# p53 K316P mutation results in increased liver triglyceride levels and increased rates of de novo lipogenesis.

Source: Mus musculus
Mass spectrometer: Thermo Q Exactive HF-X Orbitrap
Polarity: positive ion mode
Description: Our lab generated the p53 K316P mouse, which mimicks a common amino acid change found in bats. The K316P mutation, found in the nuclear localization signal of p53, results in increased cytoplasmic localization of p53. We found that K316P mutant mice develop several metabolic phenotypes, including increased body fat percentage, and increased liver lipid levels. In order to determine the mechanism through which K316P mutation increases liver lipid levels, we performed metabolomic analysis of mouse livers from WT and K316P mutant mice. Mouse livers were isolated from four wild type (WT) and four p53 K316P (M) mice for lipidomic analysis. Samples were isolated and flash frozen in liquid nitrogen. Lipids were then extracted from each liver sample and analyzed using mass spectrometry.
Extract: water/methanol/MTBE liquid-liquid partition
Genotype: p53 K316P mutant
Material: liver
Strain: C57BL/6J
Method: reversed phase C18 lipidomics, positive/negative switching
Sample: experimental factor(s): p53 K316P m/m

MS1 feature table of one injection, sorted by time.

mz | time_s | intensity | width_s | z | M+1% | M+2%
371.327 | 698 | 8.1e5 | 24 | - | - | -
721.598 | 698 | 7.9e5 | 16 | - | - | -
226.217 | 698 | 7.5e5 | 14 | - | - | -
551.504 | 699 | 2.3e7 | 11 | 1 | 43 | 9
591.496 | 699 | 2.0e7 | 11 | 1 | 36 | 7
595.530 | 699 | 9.0e6 | 7 | 1 | 44 | -
744.626 | 699 | 7.6e6 | 7 | 1 | 51 | -
1090.762 | 699 | 6.9e6 | 194 | 1 | 65 | -
718.611 | 699 | 6.3e6 | 5 | 1 | 53 | -
1186.019 | 699 | 4.8e6 | 7 | 1 | 64 | 33
586.541 | 699 | 4.5e6 | 7 | - | - | -
265.253 | 699 | 4.0e6 | 7 | - | - | -
830.688 | 699 | 2.5e6 | 11 | - | - | -
607.470 | 699 | 1.9e6 | 8 | 1 | 53 | -
607.392 | 699 | 1.4e6 | 34 | - | - | -
624.508 | 699 | 1.3e6 | 18 | - | - | -
311.258 | 699 | 1.1e6 | 5 | - | - | -
358.368 | 699 | 9.0e5 | 14 | - | - | -
902.817 | 699 | 8.2e5 | 7 | - | - | -
849.703 | 699 | 8.0e5 | 7 | - | - | -
327.253 | 699 | 7.1e5 | 5 | - | - | -
659.501 | 701 | 2.8e7 | 7 | 1 | 41 | 12
892.680 | 701 | 2.7e7 | 5 | 1 | 61 | 20
730.574 | 701 | 1.9e7 | 8 | 1 | 54 | -
1212.035 | 701 | 1.9e7 | 7 | 1 | 84 | 37
1238.051 | 701 | 1.8e7 | 5 | 1 | 81 | 39
621.546 | 701 | 1.4e7 | 7 | 1 | 42 | -
640.624 | 701 | 9.5e6 | 5 | 1 | 36 | -
1264.065 | 701 | 5.1e6 | 8 | 1 | 80 | 36
589.555 | 701 | 3.4e6 | 5 | - | - | -
622.613 | 701 | 3.2e6 | 5 | 1 | 45 | -
704.557 | 701 | 2.9e6 | 7 | - | - | -
467.410 | 701 | 2.1e6 | 8 | - | - | -
439.378 | 701 | 2.1e6 | 8 | - | - | -
918.695 | 701 | 2.1e6 | 5 | - | - | -
914.660 | 701 | 1.9e6 | 5 | - | - | -
411.347 | 701 | 1.7e6 | 8 | - | - | -
247.242 | 701 | 1.6e6 | 5 | - | - | -
726.624 | 701 | 1.5e6 | 8 | 1 | 61 | -
531.406 | 701 | 1.4e6 | 11 | - | - | -
696.650 | 701 | 1.0e6 | 8 | - | - | -
649.518 | 701 | 9.2e5 | 7 | - | - | -
487.232 | 701 | 7.5e5 | 5 | - | - | -
752.640 | 702 | 1.2e7 | 5 | 1 | 54 | 16
365.305 | 702 | 6.6e6 | 5 | - | - | -
590.587 | 702 | 4.3e6 | 5 | - | - | -
808.621 | 702 | 3.2e6 | 7 | 1 | 49 | -
329.167 | 702 | 1.1e6 | 7 | - | - | -
656.619 | 702 | 1.0e6 | 7 | - | - | -
415.212 | 702 | 1.0e6 | 32 | - | - | -
312.363 | 702 | 9.2e5 | 22 | - | - | -
717.564 | 702 | 7.7e5 | 7 | - | - | -
597.488 | 702 | 6.8e5 | 7 | - | - | -
629.551 | 704 | 2.4e7 | 7 | 1 | 41 | -
782.606 | 704 | 2.0e7 | 6 | 1 | 48 | -
664.583 | 704 | 1.6e7 | 12 | 1 | 47 | -
732.588 | 704 | 1.5e7 | 7 | 1 | 44 | -
591.570 | 704 | 1.0e7 | 7 | 1 | 42 | -
641.586 | 704 | 8.6e6 | 7 | 1 | 44 | -
367.321 | 704 | 8.2e6 | 6 | - | - | -
864.645 | 704 | 4.4e6 | 11 | - | - | -
770.647 | 704 | 4.2e6 | 7 | 1 | 51 | -
648.565 | 704 | 2.5e6 | 7 | - | - | -
764.575 | 704 | 2.4e6 | 30 | - | - | -
630.619 | 704 | 1.8e6 | 8 | - | - | -
388.394 | 704 | 1.6e6 | 35 | - | - | -
337.274 | 705 | 2.2e7 | 7 | 1 | 24 | -
706.574 | 705 | 3.6e6 | 7 | - | - | -
890.659 | 705 | 2.5e6 | 6 | - | - | -
776.593 | 706 | 2.7e7 | 7 | 1 | 46 | -
1631.329 | 706 | 1.6e7 | 9 | - | - | -
1679.348 | 706 | 4.8e6 | 4 | - | - | -
652.598 | 706 | 4.5e6 | 5 | - | - | -
566.552 | 706 | 4.1e6 | 5 | - | - | -
756.589 | 706 | 3.2e6 | 12 | - | - | -
263.237 | 706 | 1.6e6 | 7 | - | - | -
311.314 | 706 | 8.4e5 | 5 | - | - | -
819.695 | 708 | 2.5e7 | 7 | 1 | 48 | 16
1637.849 | 708 | 1.1e7 | 5 | - | - | -
529.462 | 708 | 9.0e6 | 7 | 1 | 32 | -
1653.322 | 708 | 8.3e6 | 5 | - | - | -
1655.341 | 708 | 7.5e6 | 7 | 1 | 106 | 74
1369.385 | 708 | 3.8e6 | 5 | - | - | -
912.603 | 708 | 2.9e6 | 5 | - | - | -
218.676 | 708 | 2.6e6 | 32 | - | - | -
784.619 | 708 | 1.7e6 | 8 | - | - | -
839.702 | 709 | 9.5e6 | 6 | 1 | 80 | -
1571.247 | 709 | 4.2e6 | 11 | 1 | 86 | -
1229.498 | 709 | 4.2e6 | 4 | - | - | -
326.378 | 709 | 1.6e6 | 137 | - | - | -
732.616 | 710 | 7.5e6 | 5 | 1 | 66 | -
1611.329 | 710 | 5.3e6 | 5 | - | - | -
1216.489 | 710 | 5.0e6 | 7 | 2 | 119 | -
226.120 | 710 | 4.4e6 | 9 | - | - | -
218.679 | 710 | 4.1e6 | 9 | - | - | -
1548.250 | 710 | 2.9e6 | 9 | - | - | -
664.624 | 710 | 1.4e6 | 19 | - | - | -
1586.326 | 712 | 1.2e7 | 5 | - | - | -
758.606 | 712 | 9.3e6 | 7 | 1 | 43 | -
1614.297 | 712 | 8.2e6 | 5 | 1 | 78 | -
